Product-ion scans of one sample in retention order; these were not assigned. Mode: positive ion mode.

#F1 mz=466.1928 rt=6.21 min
vs (over 50%)	466.197
s (20 to 50%)	348.141
m (5 to 20%)	233.983	319.129	332.122	391.164	392.157	393.158	410.994	451.176

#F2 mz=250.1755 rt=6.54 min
vs (over 50%)	250.177
m (5 to 20%)	101.933	145.029	160.986	164.072	183.055	184.960	186.948	189.025	193.016

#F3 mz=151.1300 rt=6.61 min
vs (over 50%)	135.104
s (20 to 50%)	134.096
m (5 to 20%)	120.080	136.106	151.131
w (up to 5%)	118.063	121.086	122.095	132.003	148.115

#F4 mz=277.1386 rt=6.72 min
vs (over 50%)	277.140
m (5 to 20%)	142.016	147.042	179.044	180.108	211.989	243.979	247.072	255.976	265.971

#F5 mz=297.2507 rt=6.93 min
vs (over 50%)	297.253
s (20 to 50%)	257.242	280.227
m (5 to 20%)	128.963	166.937	172.951	191.143	205.964	210.188	279.238

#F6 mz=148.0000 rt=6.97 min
vs (over 50%)	135.104
s (20 to 50%)	134.096
m (5 to 20%)	105.065	106.004	109.089	117.056	118.061	120.081	128.952	144.065

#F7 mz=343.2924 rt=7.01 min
vs (over 50%)	240.232
s (20 to 50%)	241.237
m (5 to 20%)	133.084	183.176	227.943	234.922	273.140	292.986	327.109	341.258

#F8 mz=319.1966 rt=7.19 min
vs (over 50%)	275.207
s (20 to 50%)	319.192
m (5 to 20%)	177.925	231.933	236.235	249.176	276.125	276.215	286.944	308.113

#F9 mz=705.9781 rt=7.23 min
vs (over 50%)	409.162
s (20 to 50%)	644.009
m (5 to 20%)	275.209	402.106	410.176	411.184	552.516	602.957	645.005	705.987

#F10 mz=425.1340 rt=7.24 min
vs (over 50%)	425.136
m (5 to 20%)	195.056	247.930	262.951	273.920	304.075	314.216	362.429	364.022	403.016

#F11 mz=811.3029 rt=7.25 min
vs (over 50%)	425.135	426.141
s (20 to 50%)	427.131
m (5 to 20%)	184.067	347.158	428.716	489.884	505.995	610.438	770.413

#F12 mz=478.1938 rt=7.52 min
vs (over 50%)	478.198
s (20 to 50%)	202.104	450.210
m (5 to 20%)	176.182	213.106	310.144	311.228	318.157	373.173	460.194

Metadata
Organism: Actinomyces meyeri
Mass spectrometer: maXis
Material: biofilm extract
Project: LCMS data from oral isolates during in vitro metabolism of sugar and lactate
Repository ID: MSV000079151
